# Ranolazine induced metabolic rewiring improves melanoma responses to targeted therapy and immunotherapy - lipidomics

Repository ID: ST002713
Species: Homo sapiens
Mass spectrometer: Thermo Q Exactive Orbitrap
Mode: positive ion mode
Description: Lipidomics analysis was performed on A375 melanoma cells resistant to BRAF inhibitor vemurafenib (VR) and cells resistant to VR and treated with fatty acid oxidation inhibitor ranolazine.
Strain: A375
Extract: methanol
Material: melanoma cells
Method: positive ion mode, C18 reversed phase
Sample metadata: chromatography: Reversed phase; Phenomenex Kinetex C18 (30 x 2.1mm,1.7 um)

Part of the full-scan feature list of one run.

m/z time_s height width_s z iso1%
476.2861 217 7.4e4 91 - -
416.2646 217 7.3e4 86 - -
490.3016 217 6.9e4 82 - -
287.1492 217 6.8e4 90 - -
444.2957 217 6.8e4 86 - -
151.1483 217 6.7e4 82 - -
180.1385 217 6.7e4 87 - -
476.3223 217 6.7e4 83 - -
448.2909 217 6.6e4 87 - -
546.3648 217 6.5e4 81 - -
446.2751 217 6.4e4 82 - -
420.2236 217 6.2e4 83 - -
127.0757 217 6.0e4 83 - -
343.2121 217 6.0e4 81 - -
270.1703 217 5.8e4 73 - -
131.0706 217 5.6e4 83 - -
355.1755 217 5.6e4 89 - -
243.1595 217 5.2e4 82 - -
191.1069 219 2.2e5 100 - -
378.2121 219 1.8e5 105 - -
930.8469 219 1.5e5 5 - -
177.1276 219 1.1e5 103 - -
297.1701 219 9.0e4 95 - -
402.2854 219 8.4e4 86 - -
219.1383 219 8.3e4 92 - -
520.3492 219 7.5e4 17 - -
458.3115 219 7.2e4 86 - -
293.1747 219 7.1e4 87 - -
406.2441 219 7.0e4 87 - -
369.2279 219 6.7e4 85 - -
374.2540 219 6.5e4 78 - -
462.2704 219 6.5e4 85 - -
479.3205 219 6.5e4 81 - -
492.2810 219 6.2e4 83 - -
518.3334 219 6.1e4 77 - -
406.2077 219 6.0e4 86 - -
316.1760 219 6.0e4 90 - -
420.2597 219 6.0e4 81 - -
245.1387 219 5.9e4 85 - -
139.0755 220 2.2e5 106 - -
348.2021 220 1.3e5 105 - -
376.2329 220 9.9e4 99 - -
307.1907 220 6.2e4 86 - -
346.2227 220 6.1e4 89 - -
290.1602 221 2.4e5 103 - -
157.0862 221 1.5e5 107 - -
325.2013 221 1.2e5 103 - -
774.7111 223 1.3e5 5 - -
284.2952 223 1.1e5 94 - -
262.1653 223 5.5e4 72 - -
286.1653 223 4.5e4 68 - -
381.3369 223 4.3e4 63 - -
198.1492 224 2.1e5 105 - -
318.1915 224 1.7e5 110 - -
215.1281 224 1.4e5 119 - -
295.1907 224 9.7e4 95 - -
320.2072 224 7.2e4 91 - -
337.2012 224 5.0e4 66 - -
302.1603 224 4.6e4 68 - -
277.1800 224 4.5e4 65 - -
518.3697 224 4.1e4 63 - -
155.1068 225 1.7e5 108 - -
271.1543 225 9.8e4 92 - -
360.2009 225 5.1e4 69 - -
464.2500 225 5.1e4 65 - -
474.2700 225 4.7e4 63 - -
416.2273 225 4.2e4 64 - -
288.1447 225 3.5e4 16 - -
444.2589 225 3.4e4 12 - -
418.2594 227 2.0e5 105 - -
256.2638 227 1.9e5 95 - -
283.1543 227 1.3e5 116 - -
274.1652 227 1.0e5 101 - -
315.1808 227 7.5e4 92 - -
434.2390 227 7.3e4 89 - -
309.1700 227 7.3e4 94 - -
233.1539 227 4.7e4 66 - -
322.1864 227 4.3e4 64 - -
522.2917 227 4.0e4 59 - -
411.2382 227 3.8e4 60 - -
373.1867 227 3.8e4 14 - -
253.2166 227 3.5e4 8 - -
367.1759 227 3.5e4 10 - -
268.9990 227 3.4e4 7 - -
183.1019 228 2.6e5 109 - -
334.1864 228 2.6e5 103 - -
183.1859 228 2.5e5 103 - -
141.1388 228 2.4e5 103 - -
171.1018 228 2.1e5 115 - -
267.1594 228 1.9e5 103 - -
181.1225 228 1.9e5 106 - -
392.2283 228 1.4e5 104 - -
195.1019 228 1.3e5 104 - -
165.0913 228 1.3e5 111 - -
255.1593 228 1.2e5 119 - -
253.1438 228 1.1e5 103 - -
241.1437 228 1.1e5 96 - -
257.1387 228 1.1e5 92 - -
311.1857 228 1.0e5 109 - -
251.1281 228 9.7e4 95 - -
260.1496 228 9.3e4 94 - -
357.1914 228 8.2e4 92 - -
276.1446 228 8.0e4 91 - -
213.1599 228 7.5e4 92 - -
167.0705 228 7.1e4 90 - -
352.1970 228 5.5e4 68 - -
353.2328 228 4.7e4 66 - -
195.1232 228 4.4e4 17 - -
488.3596 228 3.9e4 8 - -
296.1862 228 3.8e4 25 - -
298.1654 228 3.8e4 63 - -
125.0964 228 3.8e4 57 - -
265.2167 228 3.7e4 8 - -
213.1124 229 1.2e5 101 - -
367.2120 229 6.2e4 69 - -
268.1547 229 4.6e4 66 - -
414.2340 229 4.2e4 61 - -
125.0600 229 4.0e4 63 - -
317.1600 229 3.9e4 61 - -
313.2013 229 3.7e4 29 - -
722.5104 229 3.4e4 14 - -
313.1650 232 8.6e4 89 - -
207.1383 232 7.2e4 89 - -
186.1128 232 7.0e4 89 - -
248.1496 232 4.6e4 72 - -
504.2809 232 4.5e4 61 - -
532.3125 232 4.2e4 61 - -
181.1338 232 3.3e4 10 - -
239.2009 232 3.2e4 22 - -
210.1492 232 2.9e4 10 - -
336.2020 233 1.8e5 107 - -
397.2223 233 6.4e4 90 - -
324.2020 233 5.0e4 63 - -
284.1496 233 3.8e4 61 - -
297.2067 233 3.4e4 18 - -
155.0705 234 7.8e4 95 - -
273.1335 234 6.1e4 72 - -
318.1554 234 3.7e4 8 - -
217.1227 234 3.6e4 30 - -
520.2765 234 3.3e4 18 - -
428.2499 234 3.3e4 22 - -
393.2297 234 3.2e4 16 - -
464.3231 234 3.2e4 8 - -
366.2128 236 4.5e4 65 - -
504.3175 236 4.2e4 63 - -
330.1914 236 4.1e4 68 - -
131.1627 237 1.2e5 100 - -
287.1856 237 4.0e4 60 - -
431.2432 237 3.7e4 56 - -
414.2493 237 3.3e4 25 - -
458.3483 237 3.1e4 13 - -
285.2064 237 2.9e4 12 - -
127.1233 241 4.5e4 68 - -
548.3074 241 3.3e4 12 - -
550.3231 241 3.2e4 27 - -
225.2095 243 2.5e5 60 - -
239.2251 243 1.1e5 61 - -
338.2176 243 2.9e4 14 - -
284.1861 243 2.8e4 13 - -
423.3836 245 3.4e4 10 - -
211.1938 249 2.2e5 56 - -
213.1909 249 8.6e4 55 - -
252.2282 249 4.6e4 55 - -
241.2223 249 3.9e4 17 - -
169.1338 249 3.5e4 17 - -
448.2703 249 3.4e4 20 - -
227.2066 250 8.5e4 56 - -
320.1708 250 5.9e4 69 - -
238.2126 250 4.8e4 51 - -
145.1014 250 3.6e4 10 - -
574.3594 250 2.9e4 10 - -
358.2590 253 2.8e4 17 - -
502.3018 254 3.8e4 21 - -
500.3221 254 3.7e4 34 - -
548.3076 254 3.1e4 7 - -
373.1865 255 3.5e4 36 - -
314.1601 255 3.2e4 9 - -
444.3324 256 3.6e4 33 - -
534.3650 258 3.6e4 17 - -
369.3520 259 1.4e5 7 - -
365.1964 259 3.6e4 56 - -
733.5579 260 4.6e4 7 - -
321.2792 260 3.0e4 9 - -
309.2064 262 6.5e4 86 - -
315.1442 262 4.3e4 68 - -
348.1656 262 3.8e4 50 - -
203.1434 262 3.7e4 36 - -
211.1441 262 3.4e4 26 - -
472.2916 262 3.4e4 37 - -
335.2218 262 3.4e4 12 - -
299.1494 263 8.2e4 94 - -
272.1496 263 4.9e4 68 - -
228.1234 263 3.7e4 52 - -
227.0916 263 2.9e4 9 - -
454.2656 264 3.7e4 53 - -
780.5686 266 7.4e4 59 - -
306.1914 266 5.1e4 66 - -
259.1180 266 4.1e4 63 - -
169.1337 266 4.1e4 12 - -
486.3060 266 3.8e4 10 - -
275.1491 266 3.8e4 44 - -
450.3070 266 3.6e4 35 - -
548.3801 266 3.4e4 38 - -
353.2690 266 3.3e4 21 - -
141.0912 267 1.4e5 107 - -
437.2735 267 7.5e4 83 - -
398.2391 267 4.6e4 59 - -
258.1340 267 4.6e4 66 - -
230.1391 267 4.4e4 68 - -
167.1546 267 3.6e4 37 - -
520.3128 267 3.5e4 14 - -
217.1225 267 3.4e4 26 - -
149.0599 267 3.3e4 22 - -
256.1182 267 3.2e4 14 - -
341.2328 267 2.9e4 14 - -
234.1340 268 5.6e4 69 - -
422.2393 268 4.7e4 66 - -
488.3588 268 4.0e4 46 - -
444.2586 268 3.5e4 17 - -
137.0598 268 3.2e4 9 - -
246.1339 268 3.2e4 8 - -
558.3644 268 3.1e4 12 - -
313.2377 270 5.1e4 85 - -
530.3696 271 4.0e4 61 - -
313.2011 271 3.5e4 29 - -
340.1968 271 3.3e4 21 - -
372.2747 271 3.2e4 9 - -
518.2969 272 4.0e4 53 - -
335.1895 272 3.8e4 38 - -
460.2543 275 4.1e4 34 - -
452.2502 275 4.0e4 60 - -
534.3282 275 3.5e4 31 - -
548.3071 275 3.4e4 13 - -
409.2586 275 3.1e4 14 - -
436.2699 276 2.8e5 94 - -
484.2702 276 2.5e5 87 - -
301.1650 276 1.0e5 97 - -
201.1124 276 9.0e4 92 - -
278.1602 276 8.6e4 90 - -
408.2236 276 8.1e4 90 - -
255.1230 276 7.9e4 90 - -
242.1390 276 6.5e4 86 - -
350.2177 276 5.3e4 66 - -
794.5844 276 4.4e4 48 - -
216.1234 276 4.3e4 68 - -
254.1390 276 4.3e4 65 - -
173.0964 276 4.1e4 61 - -
354.2123 276 4.0e4 61 - -
339.2171 276 4.0e4 64 - -
462.2342 276 3.9e4 60 - -
318.1551 276 3.9e4 44 - -
506.3334 276 3.7e4 55 - -
502.3015 276 3.7e4 17 - -
170.1541 276 3.6e4 30 - -
337.1645 276 3.6e4 27 - -
154.1229 276 3.5e4 18 - -
450.2343 276 3.0e4 10 - -
251.1644 277 1.8e5 106 - -
247.0510 277 1.1e5 75 - -
135.0840 277 1.1e5 98 - -
223.1332 277 1.0e5 101 - -
419.2434 277 1.0e5 92 - -
292.1757 277 9.6e4 95 - -
243.1231 277 8.8e4 96 - -
185.0811 277 8.5e4 90 - -
374.2177 277 8.5e4 92 - -
151.0756 277 7.2e4 89 - -
364.1970 277 7.0e4 87 - -
290.0818 277 6.8e4 33 - -
371.2071 277 5.3e4 68 - -
394.2441 277 5.1e4 68 - -
331.1757 277 5.1e4 68 - -
430.2440 277 4.5e4 65 - -
240.1233 277 4.4e4 68 - -
191.1433 277 4.1e4 69 - -
560.3806 277 4.0e4 51 - -
781.5722 277 3.9e4 33 - -
291.1956 277 3.8e4 7 - -
143.0705 277 3.7e4 66 - -
428.2496 277 3.7e4 29 - -
274.2742 277 3.7e4 12 - -
548.3438 277 3.5e4 31 - -
181.1336 277 3.5e4 26 - -
442.3159 277 3.4e4 12 - -
266.1389 277 3.3e4 22 - -
274.1288 277 3.3e4 13 - -
441.2479 277 3.2e4 13 - -
295.1544 279 6.5e4 86 - -
372.2014 279 3.8e4 61 - -
418.2228 279 3.7e4 50 - -
367.2486 279 3.6e4 53 - -
350.1813 279 3.5e4 50 - -
310.2015 279 3.4e4 13 - -
358.2588 279 3.4e4 22 - -
550.3227 279 3.4e4 7 - -
472.2914 279 3.4e4 16 - -
492.3168 279 3.2e4 12 - -
338.2173 279 3.1e4 9 - -
282.1703 280 3.3e4 16 - -
313.1800 281 4.1e4 59 - -
276.1809 281 3.9e4 70 - -
414.2851 281 3.6e4 33 - -
197.0811 281 3.2e4 14 - -
576.3750 281 3.2e4 10 - -
153.0912 283 2.2e5 109 - -
199.0968 283 9.7e4 95 - -
208.1183 283 8.7e4 91 - -
306.1551 283 7.7e4 89 - -
281.1387 283 7.2e4 89 - -
259.1544 283 4.7e4 68 - -
145.1013 283 3.6e4 23 - -
321.1698 283 3.4e4 13 - -
377.1966 284 1.1e5 87 - -
288.1445 284 3.9e4 35 - -
271.0508 284 3.9e4 20 - -
402.2119 284 3.6e4 22 - -
327.2532 284 3.6e4 25 - -
210.1338 285 2.2e5 42 - -
171.0654 285 8.7e4 87 - -
240.2325 285 5.2e4 5 - -
215.0918 285 4.0e4 57 - -
214.1076 285 3.5e4 21 - -
141.0548 285 3.1e4 9 - -
277.2852 286 2.6e5 9 1 16
166.0865 286 1.1e5 9 - -
343.2957 286 1.1e5 29 - -
212.0589 286 8.8e4 7 - -
332.3314 286 6.8e4 10 - -
264.1445 286 5.1e4 61 - -
290.2693 286 2.6e4 8 - -
200.0597 288 2.5e5 5 - -
219.0907 288 2.4e5 5 - -
203.1131 288 1.2e5 5 - -
184.0821 288 9.5e4 4 - -
132.1334 288 8.3e4 12 - -
250.2513 288 5.1e4 5 - -
236.2357 288 5.1e4 5 - -
250.1288 288 4.2e4 5 - -
353.1583 288 3.2e4 8 - -
397.1844 288 2.8e4 9 - -
365.1059 289 1.9e5 5 - -
207.2070 289 1.9e5 7 - -
399.1781 289 1.3e5 7 - -
230.2481 289 8.8e4 34 - -
179.1756 289 8.8e4 5 - -
341.1597 289 5.7e4 74 - -
283.1173 289 5.5e4 43 - -
297.1333 289 5.2e4 69 - -
339.1424 289 3.9e4 9 - -
760.5855 290 1.6e5 8 1 50
158.1654 290 1.0e5 5 - -
132.1436 290 9.8e4 25 - -
786.6009 290 7.7e4 8 1 44
132.1426 290 6.5e4 68 - -
734.5700 290 4.5e4 8 - -
758.5702 290 3.8e4 5 - -
133.1442 290 3.5e4 9 - -
164.9207 292 1.3e5 8 - -
132.1449 293 5.1e4 10 - -
